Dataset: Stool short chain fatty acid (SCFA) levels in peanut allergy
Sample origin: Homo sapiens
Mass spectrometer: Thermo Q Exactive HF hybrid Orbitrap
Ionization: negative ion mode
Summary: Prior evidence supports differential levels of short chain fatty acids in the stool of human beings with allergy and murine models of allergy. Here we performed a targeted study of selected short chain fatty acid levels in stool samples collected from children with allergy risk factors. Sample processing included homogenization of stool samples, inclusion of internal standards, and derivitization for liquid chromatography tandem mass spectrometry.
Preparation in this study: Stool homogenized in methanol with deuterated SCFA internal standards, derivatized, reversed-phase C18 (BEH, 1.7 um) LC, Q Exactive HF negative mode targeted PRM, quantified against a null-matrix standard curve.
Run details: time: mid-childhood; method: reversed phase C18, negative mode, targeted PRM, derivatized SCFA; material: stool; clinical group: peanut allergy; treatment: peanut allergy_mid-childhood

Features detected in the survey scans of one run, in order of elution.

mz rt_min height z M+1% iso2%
353.857 5.93 7.4e3 - - -
174.997 5.94 9.9e3 - - -
333.899 5.94 9.6e3 - - -
174.828 5.94 6.8e3 - - -
163.846 5.94 8.1e3 - - -
166.943 5.94 6.3e3 - - -
253.861 5.95 2.3e4 - - -
265.890 5.95 1.6e4 - - -
172.830 5.95 1.5e4 - - -
276.992 5.95 6.2e3 - - -
269.845 5.95 9.6e3 - - -
416.242 5.95 6.5e3 - - -
273.924 5.96 6.2e3 - - -
337.080 5.96 6.6e3 - - -
193.815 5.96 6.5e3 - - -
200.997 5.97 3.0e4 - - -
250.047 5.97 1.0e4 - - -
291.074 5.97 9.3e3 - - -
195.924 5.97 6.3e3 - - -
208.840 5.97 6.1e3 - - -
211.831 5.98 1.6e4 - - -
197.940 5.98 6.3e3 - - -
319.888 5.98 6.3e3 - - -
327.860 5.99 6.1e3 - - -
225.062 5.99 5.9e3 - - -
296.089 5.99 7.9e3 - - -
353.858 5.99 7.5e3 - - -
191.931 5.99 5.8e3 - - -
342.095 5.99 8.8e3 - - -
353.857 6.00 8.6e3 - - -
236.001 6.00 9.7e3 - - -
368.890 6.00 9.1e3 - - -
293.126 6.00 8.9e3 - - -
184.897 6.00 8.0e3 - - -
249.964 6.01 7.8e3 - - -
170.870 6.01 7.0e3 - - -
207.984 6.01 9.8e3 - - -
235.991 6.02 2.8e4 - - -
284.089 6.02 1.4e4 - - -
375.878 6.02 1.2e4 - - -
214.048 6.02 7.7e3 - - -
164.835 6.02 6.4e3 - - -
429.860 6.02 6.6e3 - - -
336.168 6.02 6.0e3 - - -
191.019 6.03 7.9e3 - - -
372.904 6.03 6.3e3 - - -
345.865 6.03 6.3e3 - - -
172.831 6.03 6.2e3 - - -
337.889 6.03 7.9e3 - - -
158.082 6.04 7.5e3 - - -
221.024 6.04 7.1e3 - - -
237.898 6.04 6.3e3 - - -
320.904 6.04 7.5e3 - - -
301.012 6.04 6.7e3 - - -
332.933 6.04 6.6e3 - - -
308.053 6.05 1.6e4 - - -
182.900 6.05 2.8e4 - - -
362.942 6.06 6.3e3 - - -
240.994 6.07 1.2e4 - - -
265.887 6.07 9.5e3 - - -
235.862 6.07 2.7e4 - - -
174.997 6.07 9.0e3 - - -
222.984 6.07 8.2e3 - - -
267.909 6.08 1.2e4 - - -
194.906 6.08 8.0e3 - - -
173.003 6.08 6.7e3 - - -
229.901 6.08 5.8e3 - - -
261.135 6.08 1.1e4 - - -
353.857 6.08 7.0e3 - - -
174.828 6.09 5.9e3 - - -
266.079 6.09 2.2e4 - - -
191.931 6.10 6.6e3 - - -
276.992 6.10 6.0e3 - - -
186.934 6.10 6.5e3 - - -
372.903 6.11 7.3e3 - - -
363.029 6.11 5.9e3 - - -
319.810 6.11 7.1e3 - - -
235.990 6.13 2.6e4 - - -
207.984 6.13 9.6e3 - - -
242.875 6.13 7.3e3 - - -
150.934 6.13 7.1e3 - - -
260.005 6.13 6.8e3 - - -
345.865 6.13 6.0e3 - - -
248.999 6.13 5.8e3 - - -
150.998 6.14 7.9e3 - - -
292.909 6.14 7.4e3 - - -
296.089 6.14 1.8e4 - - -
263.150 6.15 1.3e4 - - -
155.017 6.15 8.1e3 - - -
179.892 6.15 8.0e3 - - -
168.991 6.15 6.2e3 - - -
198.885 6.15 5.9e3 - - -
324.084 6.16 7.0e3 - - -
263.856 6.16 6.3e3 - - -
222.899 6.16 6.2e3 - - -
309.148 6.16 1.6e4 - - -
257.919 6.16 6.7e3 - - -
407.206 6.17 3.3e4 - - -
288.937 6.17 6.1e3 - - -
421.011 6.17 1.1e4 - - -
236.001 6.17 8.9e3 - - -
234.052 6.17 6.9e3 - - -
235.862 6.18 2.7e4 - - -
419.013 6.18 1.7e4 - - -
236.068 6.18 9.4e3 - - -
352.163 6.18 7.9e3 - - -
240.903 6.18 6.8e3 - - -
166.943 6.18 5.9e3 - - -
311.852 6.19 9.7e3 - - -
241.102 6.19 1.3e4 - - -
235.020 6.19 5.9e3 - - -
326.904 6.20 7.2e3 - - -
287.089 6.20 6.2e3 - - -
353.959 6.20 1.5e4 - - -
174.998 6.20 9.7e3 - - -
259.036 6.20 5.8e3 - - -
202.918 6.20 5.8e3 - - -
171.066 6.20 1.7e4 - - -
174.828 6.20 7.4e3 - - -
320.064 6.21 6.9e3 - - -
363.029 6.21 6.6e3 - - -
295.051 6.21 1.3e4 - - -
355.957 6.21 8.7e3 - - -
273.924 6.21 6.8e3 - - -
362.942 6.21 6.8e3 - - -
186.934 6.21 5.9e3 - - -
154.898 6.22 6.4e3 - - -
173.003 6.22 6.8e3 - - -
161.902 6.22 5.9e3 - - -
252.995 6.23 7.3e3 - - -
217.013 6.24 7.4e3 - - -
369.906 6.24 6.8e3 - - -
219.931 6.24 6.5e3 - - -
207.984 6.25 9.3e3 - - -
366.179 6.25 6.5e3 - - -
307.003 6.25 6.0e3 - - -
177.040 6.26 7.2e3 - - -
290.991 6.26 6.6e3 - - -
240.871 6.26 6.4e3 - - -
198.885 6.26 5.9e3 - - -
235.991 6.27 2.6e4 - - -
229.874 6.27 1.7e4 - - -
336.168 6.27 1.4e4 - - -
174.828 6.27 7.2e3 - - -
322.153 6.28 8.5e3 - - -
242.875 6.28 6.1e3 - - -
235.861 6.29 2.6e4 - - -
174.997 6.29 9.2e3 - - -
200.919 6.29 8.1e3 - - -
336.891 6.29 6.1e3 - - -
265.031 6.29 6.1e3 - - -
195.002 6.29 5.8e3 - - -
341.005 6.29 6.8e3 - - -
287.089 6.30 6.1e3 - - -
363.870 6.31 7.0e3 - - -
369.862 6.31 6.6e3 - - -
284.142 6.31 2.1e4 - - -
411.855 6.32 6.0e3 - - -
231.009 6.32 5.8e3 - - -
210.983 6.33 5.9e3 - - -
223.848 6.33 5.8e3 - - -
282.074 6.33 3.1e4 - - -
265.011 6.33 5.8e3 - - -
319.003 6.34 5.8e3 - - -
250.047 6.34 9.8e3 - - -
353.858 6.34 7.7e3 - - -
399.010 6.35 6.0e3 - - -
207.984 6.35 9.5e3 - - -
397.827 6.35 6.2e3 - - -
235.990 6.36 2.5e4 - - -
332.933 6.36 6.4e3 - - -
236.002 6.37 8.7e3 - - -
257.919 6.37 7.0e3 - - -
353.857 6.37 6.4e3 - - -
242.875 6.37 6.0e3 - - -
421.047 6.37 1.6e4 - - -
222.911 6.37 7.1e3 - - -
266.079 6.37 6.8e3 - - -
267.887 6.37 6.6e3 - - -
318.875 6.37 6.3e3 - - -
273.924 6.37 5.9e3 - - -
221.024 6.38 6.6e3 - - -
379.822 6.39 7.1e3 - - -
197.940 6.39 6.0e3 - - -
234.929 6.39 6.6e3 - - -
237.897 6.40 6.3e3 - - -
259.036 6.40 1.8e4 - - -
165.055 6.40 8.8e3 - - -
253.031 6.40 6.0e3 - - -
346.124 6.40 8.1e3 - - -
219.045 6.40 5.8e3 - - -
216.937 6.41 9.0e3 - - -
168.991 6.41 6.0e3 - - -
320.904 6.42 6.7e3 - - -
235.862 6.43 2.5e4 - - -
236.001 6.43 8.6e3 - - -
344.822 6.43 6.5e3 - - -
420.860 6.43 6.2e3 - - -
161.902 6.43 6.1e3 - - -
442.895 6.43 6.0e3 - - -
174.997 6.44 1.2e4 - - -
353.857 6.44 7.1e3 - - -
410.067 6.44 7.5e3 - - -
159.938 6.44 5.8e3 - - -
292.058 6.45 2.4e4 - - -
321.943 6.45 6.6e3 - - -
186.914 6.45 6.2e3 - - -
153.016 6.45 6.8e3 - - -
207.984 6.46 9.0e3 - - -
359.872 6.46 7.0e3 - - -
235.990 6.46 2.5e4 - - -
181.011 6.47 6.0e3 - - -
154.990 6.47 5.8e3 - - -
202.929 6.48 6.9e3 - - -
363.870 6.48 6.2e3 - - -
152.978 6.49 5.9e3 - - -
195.925 6.49 7.3e3 - - -
283.954 6.50 7.0e3 - - -
236.002 6.51 8.6e3 - - -
166.926 6.51 7.6e3 - - -
154.990 6.51 7.0e3 - - -
252.099 6.51 6.1e3 - - -
313.032 6.51 7.7e3 - - -
359.872 6.51 6.8e3 - - -
303.110 6.52 2.0e4 - - -
185.081 6.53 7.5e3 - - -
380.057 6.53 6.0e3 - - -
269.845 6.53 6.0e3 - - -
353.857 6.53 6.5e3 - - -
265.031 6.53 6.1e3 - - -
206.057 6.54 1.8e4 - - -
174.998 6.54 1.1e4 - - -
220.988 6.54 6.2e3 - - -
231.009 6.54 7.8e3 - - -
191.019 6.54 6.8e3 - - -
202.929 6.55 6.6e3 - - -
264.860 6.55 6.4e3 - - -
326.989 6.56 6.1e3 - - -
209.921 6.57 9.1e3 - - -
179.034 6.57 6.1e3 - - -
250.084 6.58 6.5e3 - - -
353.857 6.59 7.5e3 - - -
238.083 6.60 2.4e4 - - -
195.066 6.60 2.1e4 - - -
170.870 6.60 6.0e3 - - -
233.004 6.60 1.1e4 - - -
191.931 6.60 6.1e3 - - -
283.002 6.61 6.0e3 - - -
353.857 6.61 6.8e3 - - -
159.066 6.61 6.2e3 - - -
207.984 6.61 9.1e3 - - -
327.860 6.61 6.0e3 - - -
362.100 6.62 3.3e4 1 16 -
235.991 6.62 2.5e4 - - -
316.094 6.62 2.3e4 - - -
373.073 6.62 1.8e4 - - -
187.894 6.62 6.2e3 - - -
175.018 6.63 8.1e3 - - -
299.115 6.63 6.5e3 - - -
229.901 6.63 5.9e3 - - -
377.951 6.64 1.2e4 - - -
186.914 6.64 6.0e3 - - -
359.946 6.65 9.5e3 - - -
310.963 6.65 8.7e3 - - -
247.964 6.65 8.7e3 - - -
293.900 6.65 6.8e3 - - -
211.046 6.65 3.2e4 - - -
301.932 6.65 1.6e4 - - -
386.232 6.65 8.0e3 - - -
290.906 6.65 6.4e3 - - -
327.880 6.65 5.9e3 - - -
348.084 6.66 1.2e4 - - -
432.237 6.66 1.4e4 - - -
252.099 6.66 1.2e4 - - -
201.018 6.66 6.5e3 - - -
172.831 6.67 6.1e3 - - -
333.939 6.67 6.1e3 - - -
267.887 6.67 5.9e3 - - -
279.010 6.68 7.0e3 - - -
235.989 6.68 2.2e4 - - -
152.996 6.68 8.0e3 - - -
363.870 6.68 6.1e3 - - -
263.035 6.68 6.1e3 - - -
218.854 6.69 9.0e3 - - -
242.875 6.69 6.8e3 - - -
194.855 6.69 6.5e3 - - -
272.026 6.69 1.0e4 - - -
297.048 6.69 9.1e3 - - -
194.906 6.69 8.5e3 - - -
219.045 6.69 6.8e3 - - -
326.989 6.69 6.5e3 - - -
174.828 6.69 6.4e3 - - -
321.018 6.69 6.1e3 - - -
270.029 6.69 2.9e4 - - -
235.050 6.69 1.9e4 - - -
243.010 6.69 8.4e3 - - -
315.834 6.69 8.2e3 - - -
166.926 6.69 8.2e3 - - -
288.937 6.69 6.8e3 - - -
161.849 6.69 6.1e3 - - -
154.898 6.70 6.1e3 - - -
266.990 6.71 7.9e3 - - -
227.998 6.71 7.5e3 - - -
211.003 6.71 6.3e3 - - -
238.047 6.71 1.5e4 - - -
265.951 6.71 9.0e3 - - -
253.031 6.71 8.9e3 - - -
290.854 6.71 6.3e3 - - -
235.861 6.72 2.5e4 - - -
174.998 6.72 1.1e4 - - -
318.875 6.72 6.3e3 - - -
207.878 6.73 9.0e3 - - -
150.934 6.73 6.2e3 - - -
180.812 6.73 6.0e3 - - -
242.080 6.73 5.9e3 - - -
288.937 6.74 6.8e3 - - -
353.857 6.74 6.4e3 - - -
310.069 6.75 8.7e3 - - -
264.063 6.76 2.1e4 - - -
154.014 6.76 1.8e4 - - -
191.019 6.76 6.4e3 - - -
311.169 6.76 6.0e3 - - -
205.009 6.76 6.5e3 - - -
209.079 6.76 6.1e3 - - -
235.991 6.78 2.4e4 - - -
203.013 6.78 8.4e3 - - -
240.929 6.78 1.1e4 - - -
249.032 6.79 9.8e3 - - -
195.004 6.79 6.0e3 - - -
202.929 6.80 6.2e3 - - -
263.015 6.80 6.0e3 - - -
317.831 6.81 6.6e3 - - -
229.937 6.81 6.6e3 - - -
372.903 6.81 6.3e3 - - -
186.914 6.81 6.0e3 - - -
253.011 6.82 1.3e4 - - -
170.985 6.82 5.8e3 - - -
235.862 6.83 2.4e4 - - -
296.891 6.83 6.5e3 - - -
165.030 6.83 1.1e4 - - -
374.907 6.84 1.1e4 - - -
168.991 6.84 7.5e3 - - -
399.010 6.84 6.9e3 - - -
305.024 6.84 5.9e3 - - -
367.004 6.84 1.1e4 - - -
240.911 6.84 7.0e3 - - -
233.068 6.84 6.8e3 - - -
235.990 6.85 2.4e4 - - -
209.921 6.85 9.1e3 - - -
180.813 6.85 8.6e3 - - -
320.904 6.85 7.0e3 - - -
182.977 6.85 6.5e3 - - -
325.185 6.85 8.4e3 - - -
227.967 6.85 7.9e3 - - -
200.919 6.85 7.1e3 - - -
263.035 6.85 6.1e3 - - -
272.981 6.86 1.2e4 - - -
334.998 6.86 1.2e4 - - -
207.060 6.86 1.0e4 - - -
429.860 6.86 8.0e3 - - -
155.012 6.86 7.7e3 - - -
190.993 6.86 7.4e3 - - -
187.038 6.86 1.1e4 - - -
265.011 6.86 7.3e3 - - -
224.921 6.87 1.7e4 - - -
155.873 6.87 1.3e4 - - -
171.931 6.87 1.1e4 - - -
308.917 6.87 1.1e4 - - -
290.991 6.87 8.1e3 - - -
228.903 6.87 7.9e3 - - -
254.990 6.87 1.9e4 - - -
257.026 6.87 1.5e4 - - -
181.011 6.87 1.0e4 - - -
359.030 6.88 2.4e4 - - -
281.026 6.88 1.4e4 - - -
322.022 6.89 2.7e4 - - -
282.095 6.89 2.2e4 - - -
391.110 6.89 2.1e4 - - -
380.056 6.89 2.1e4 - - -
349.995 6.89 2.0e4 - - -
349.013 6.89 2.0e4 - - -
321.032 6.89 2.0e4 - - -
424.020 6.89 1.9e4 - - -
181.009 6.89 1.3e4 - - -
296.089 6.89 2.8e4 - - -
271.021 6.89 2.7e4 - - -
169.091 6.89 2.1e4 - - -
197.963 6.89 2.0e4 - - -
283.021 6.89 1.9e4 - - -
189.889 6.89 1.7e4 - - -
331.023 6.89 1.6e4 - - -
480.128 6.89 1.5e4 - - -
153.052 6.90 3.4e4 - - -
252.075 6.90 3.3e4 - - -
250.995 6.90 2.7e4 - - -
258.104 6.90 2.6e4 - - -
174.998 6.90 2.0e4 - - -
251.007 6.90 1.9e4 - - -
295.029 6.90 1.9e4 - - -
304.987 6.90 1.4e4 - - -
